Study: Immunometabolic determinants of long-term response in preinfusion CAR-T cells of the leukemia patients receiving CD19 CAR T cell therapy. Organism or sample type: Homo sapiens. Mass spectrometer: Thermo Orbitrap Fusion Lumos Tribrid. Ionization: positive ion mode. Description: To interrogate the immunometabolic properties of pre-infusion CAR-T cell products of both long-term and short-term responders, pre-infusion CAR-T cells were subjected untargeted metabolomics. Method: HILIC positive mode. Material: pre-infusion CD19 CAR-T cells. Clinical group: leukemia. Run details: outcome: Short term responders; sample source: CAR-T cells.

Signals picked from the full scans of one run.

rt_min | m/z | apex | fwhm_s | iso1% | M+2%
6.09 | 105.0657 | 4.1e5 | 3 | - | -
6.09 | 269.0123 | 2.5e5 | 13 | - | -
6.09 | 80.1309 | 2.1e5 | 15 | - | -
6.09 | 165.0511 | 1.7e5 | 19 | - | -
6.09 | 342.1521 | 1.3e5 | 8 | - | -
6.09 | 159.9700 | 1.2e5 | 10 | - | -
6.09 | 364.1424 | 1.2e5 | 22 | - | -
6.09 | 481.1208 | 1.1e5 | 7 | - | -
6.09 | 431.1401 | 1.0e5 | 7 | - | -
6.10 | 231.0841 | 1.5e5 | 5 | - | -
6.10 | 154.0443 | 1.0e5 | 32 | - | -
6.11 | 153.0600 | 1.0e5 | 12 | - | -
6.12 | 178.2841 | 1.9e5 | 9 | - | -
6.13 | 200.9967 | 5.7e5 | 16 | - | -
6.13 | 105.0658 | 4.1e5 | 6 | - | -
6.13 | 176.1394 | 2.6e5 | 9 | - | -
6.13 | 176.0918 | 2.5e5 | 8 | - | -
6.13 | 158.1540 | 1.5e5 | 42 | - | -
6.14 | 140.0018 | 1.2e6 | 17 | 6 | -
6.14 | 252.0197 | 8.9e5 | 34 | 9 | -
6.14 | 181.0285 | 8.3e5 | 18 | 7 | -
6.14 | 83.0603 | 5.9e5 | 4 | - | -
6.14 | 162.9070 | 5.6e5 | 19 | - | -
6.14 | 158.0125 | 3.6e5 | 17 | - | -
6.14 | 152.0473 | 3.5e5 | 49 | - | -
6.14 | 157.9746 | 2.5e5 | 16 | - | -
6.14 | 229.0039 | 2.4e5 | 34 | - | -
6.14 | 200.0231 | 2.2e5 | 18 | - | -
6.14 | 180.9785 | 2.1e5 | 12 | - | -
6.14 | 199.9991 | 1.7e5 | 17 | - | -
6.14 | 310.1147 | 1.6e5 | 24 | - | -
6.14 | 503.9082 | 1.4e5 | 3 | - | -
6.14 | 141.9833 | 1.3e5 | 15 | - | -
6.14 | 175.9851 | 1.2e5 | 16 | - | -
6.14 | 158.9725 | 1.1e5 | 14 | - | -
6.14 | 363.0899 | 9.8e4 | 8 | - | -
6.14 | 175.0012 | 9.2e4 | 18 | - | -
6.15 | 211.0123 | 2.8e5 | 7 | - | -
6.15 | 139.9878 | 2.6e5 | 22 | - | -
6.15 | 168.1597 | 1.2e5 | 12 | - | -
